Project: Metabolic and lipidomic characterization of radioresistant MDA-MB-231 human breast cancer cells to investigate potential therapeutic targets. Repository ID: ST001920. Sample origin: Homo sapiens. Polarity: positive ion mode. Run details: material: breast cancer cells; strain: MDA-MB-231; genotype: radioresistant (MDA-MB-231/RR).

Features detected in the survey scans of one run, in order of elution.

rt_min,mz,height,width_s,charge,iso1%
0.92,766.4,2.0e4,4,-,-
0.92,1056.4,2.0e4,4,-,-
0.92,957.9,1.9e4,2,-,-
0.92,583.1,1.9e4,2,-,-
0.92,585.6,1.9e4,1,-,-
0.92,809.6,1.8e4,5,-,-
0.92,821.6,1.8e4,5,-,-
0.92,1041.3,1.8e4,6,-,-
0.92,780.7,1.8e4,3,1,60
0.92,815.2,3.1e4,9,-,-
0.92,782.6,2.8e4,5,1,76
0.92,734.8,2.6e4,3,-,-
0.92,719.9,2.3e4,2,-,-
0.92,687.6,2.1e4,17,-,-
0.92,577.3,2.1e4,7,-,-
0.92,731.4,2.0e4,1,-,-
0.92,1033.6,1.7e4,6,-,-
0.92,777.4,1.7e4,2,-,-
0.92,1035.4,2.4e4,6,1,103
0.92,772.9,2.2e4,6,1,79
0.92,706.5,2.0e4,4,-,-
0.92,533.2,1.9e4,6,-,-
0.93,896.8,2.8e4,3,-,-
0.93,986.3,2.4e4,4,-,-
0.93,843.3,2.2e4,2,1,71
0.93,1169.5,2.1e4,5,-,-
0.93,828.9,1.8e4,1,-,-
0.93,613.8,1.7e4,1,-,-
0.93,563.2,3.4e4,6,-,-
0.93,508.7,2.6e4,2,-,-
0.93,812.3,2.3e4,8,-,-
0.93,640.8,2.3e4,5,-,-
0.93,625.3,1.9e4,2,-,-
0.93,680.5,1.7e4,3,-,-
0.93,1042.7,1.7e4,1,-,-
0.93,762.5,3.1e4,7,1,50
0.93,747.5,2.3e4,8,-,-
0.93,895.0,2.2e4,2,-,-
0.93,504.6,2.2e4,4,-,-
0.93,748.5,2.0e4,8,1,71
0.93,1057.6,1.9e4,2,-,-
0.93,688.6,1.7e4,4,-,-
0.93,575.6,1.6e4,3,-,-
0.93,613.2,2.7e4,7,1,52
0.93,798.2,2.4e4,7,-,-
0.93,821.0,2.4e4,2,-,-
0.93,721.4,2.3e4,3,-,-
0.93,606.8,2.2e4,10,-,-
0.93,747.7,1.9e4,3,-,-
0.93,792.8,1.8e4,8,-,-
0.93,625.9,1.6e4,7,-,-
0.93,733.1,2.5e4,4,-,-
0.93,612.2,2.1e4,5,-,-
0.93,1034.8,1.8e4,3,-,-
0.93,784.1,1.7e4,1,-,-
0.93,1039.1,1.7e4,4,-,-
0.94,703.5,2.9e4,6,-,-
0.94,671.6,2.0e4,2,-,-
0.94,911.5,1.9e4,2,-,-
0.94,1169.1,1.9e4,3,-,-
0.94,725.5,1.7e4,1,-,-
0.94,823.9,1.7e4,3,-,-
0.94,763.7,1.6e4,1,-,-
0.94,576.6,2.7e4,6,-,-
0.94,790.5,2.3e4,3,-,-
0.94,811.6,2.2e4,9,-,-
0.94,842.9,1.8e4,4,-,-
0.94,609.1,3.4e4,3,-,-
0.94,1035.9,2.8e4,5,-,-
0.94,798.7,2.6e4,2,-,-
0.94,608.2,2.4e4,6,-,-
0.94,594.0,2.2e4,6,-,-
0.94,773.5,2.1e4,3,-,-
0.94,687.9,1.8e4,7,-,-
0.94,730.7,1.6e4,1,1,59
0.94,585.2,3.3e4,8,-,-
0.94,775.0,2.7e4,11,-,-
0.94,1036.5,2.7e4,4,-,-
0.94,759.4,2.6e4,1,-,-
0.94,768.1,2.6e4,2,-,-
0.94,1008.8,2.5e4,5,-,-
0.94,656.9,2.2e4,3,-,-
0.94,480.6,2.2e4,7,-,-
0.94,767.5,1.8e4,3,-,-
0.94,1032.3,1.8e4,2,-,-
0.94,782.8,2.7e4,2,-,-
0.94,797.1,2.5e4,6,-,-
0.94,824.8,1.9e4,4,-,-
0.94,485.1,1.7e4,4,-,-
0.94,744.1,1.7e4,2,-,-
0.94,1042.3,1.6e4,3,-,-
0.95,706.5,2.5e4,5,-,-
0.95,984.9,2.3e4,2,-,-
0.95,746.2,1.9e4,3,-,-
0.95,730.5,1.8e4,6,-,-
0.95,750.4,1.8e4,6,-,-
0.95,1044.8,1.6e4,1,-,-
0.95,578.5,3.6e4,3,-,-
0.95,532.2,3.4e4,7,-,-
0.95,896.0,3.3e4,9,-,-
0.95,896.4,2.5e4,4,-,-
0.95,798.8,2.4e4,2,-,-
0.95,815.7,2.3e4,6,-,-
0.95,1168.1,2.0e4,5,-,-
0.95,809.3,1.8e4,5,-,-
0.95,824.4,1.8e4,5,-,-
0.95,841.4,1.7e4,2,-,-
0.95,823.9,1.7e4,5,-,-
0.95,817.9,2.8e4,4,-,-
0.95,826.5,2.1e4,7,-,-
0.95,592.2,2.1e4,2,-,-
0.95,794.5,2.1e4,5,-,-
0.95,623.4,2.0e4,5,-,-
0.95,598.2,1.8e4,3,-,-
0.95,834.6,2.5e4,3,1,74
0.95,834.2,2.2e4,2,1,82
0.95,522.8,2.2e4,3,-,-
0.95,1058.1,1.9e4,2,-,-
0.95,835.9,1.9e4,11,-,-
0.95,735.7,1.8e4,5,-,-
0.95,836.7,1.7e4,1,-,-
0.95,624.3,1.6e4,2,-,-
0.95,768.4,2.7e4,5,1,54
0.95,576.7,2.6e4,4,-,-
0.95,686.0,2.0e4,6,-,-
0.95,791.2,1.9e4,6,-,-
0.95,614.7,1.9e4,4,-,-
0.96,579.0,3.5e4,6,1,53
0.96,776.4,3.0e4,1,1,60
0.96,563.5,2.7e4,3,-,-
0.96,625.3,2.6e4,1,1,56
0.96,1037.3,2.5e4,6,-,-
0.96,718.5,2.3e4,3,-,-
0.96,809.8,2.2e4,3,-,-
0.96,894.5,2.2e4,3,-,-
0.96,615.1,2.1e4,3,-,-
0.96,613.2,2.1e4,2,-,-
0.96,1036.1,2.0e4,2,-,-
0.96,921.0,2.0e4,1,1,74
0.96,537.0,1.8e4,5,-,-
0.96,647.0,1.7e4,2,-,-
0.96,776.6,1.7e4,2,-,-
0.96,1014.5,3.4e4,4,1,47
0.96,1013.8,3.2e4,2,-,-
0.96,627.0,3.1e4,5,-,-
0.96,532.2,2.9e4,1,-,-
0.96,896.6,2.6e4,2,-,-
0.96,720.0,2.6e4,2,-,-
0.96,835.0,2.3e4,8,-,-
0.96,564.3,2.3e4,8,1,50
0.96,562.6,2.2e4,4,-,-
0.96,1034.1,2.1e4,4,-,-
0.96,684.2,2.2e4,8,-,-
0.96,1168.5,2.1e4,7,-,-
0.96,642.4,1.8e4,5,-,-
0.96,796.4,1.7e4,3,-,-
0.96,821.9,1.7e4,4,-,-
0.96,842.6,1.7e4,3,-,-
0.96,584.7,1.6e4,1,-,-
0.96,721.6,2.2e4,3,-,-
0.96,850.9,1.6e4,3,-,-
0.96,535.3,1.6e4,3,-,-
0.96,805.3,3.2e4,4,-,-
0.96,732.2,3.1e4,2,-,-
0.96,817.0,2.9e4,3,-,-
0.96,746.7,2.7e4,6,-,-
0.96,611.7,2.4e4,8,-,-
0.96,593.0,2.3e4,2,-,-
0.96,811.0,2.2e4,2,-,-
0.96,822.9,2.2e4,10,-,-
0.96,897.1,2.1e4,6,1,56
0.96,795.9,2.1e4,8,-,-
0.96,799.3,2.0e4,3,-,-
0.96,625.4,2.0e4,3,-,-
0.96,829.6,1.9e4,1,1,84
0.96,537.3,1.9e4,4,-,-
0.96,791.5,1.9e4,3,-,-
0.96,822.2,1.8e4,2,-,-
0.96,704.3,1.8e4,2,-,-
0.96,778.4,1.8e4,4,-,-
0.96,688.2,1.7e4,4,-,-
0.96,1072.4,1.7e4,3,-,-
0.96,780.6,1.7e4,2,-,-
0.96,1032.7,1.6e4,1,-,-
0.97,784.4,2.8e4,4,-,-
0.97,850.3,2.8e4,1,-,-
0.97,985.5,2.5e4,3,-,-
0.97,684.4,2.5e4,6,-,-
0.97,625.0,2.4e4,1,-,-
0.97,590.7,2.1e4,4,-,-
0.97,766.4,1.8e4,2,-,-
0.97,826.6,1.8e4,3,-,-
0.97,1072.5,1.6e4,1,-,-
0.97,611.2,3.1e4,4,1,50
0.97,595.6,2.6e4,6,-,-
0.97,833.0,2.6e4,5,-,-
0.97,685.1,2.5e4,6,-,-
0.97,798.3,2.1e4,2,-,-
0.97,614.1,2.0e4,2,-,-
0.97,796.9,1.9e4,7,-,-
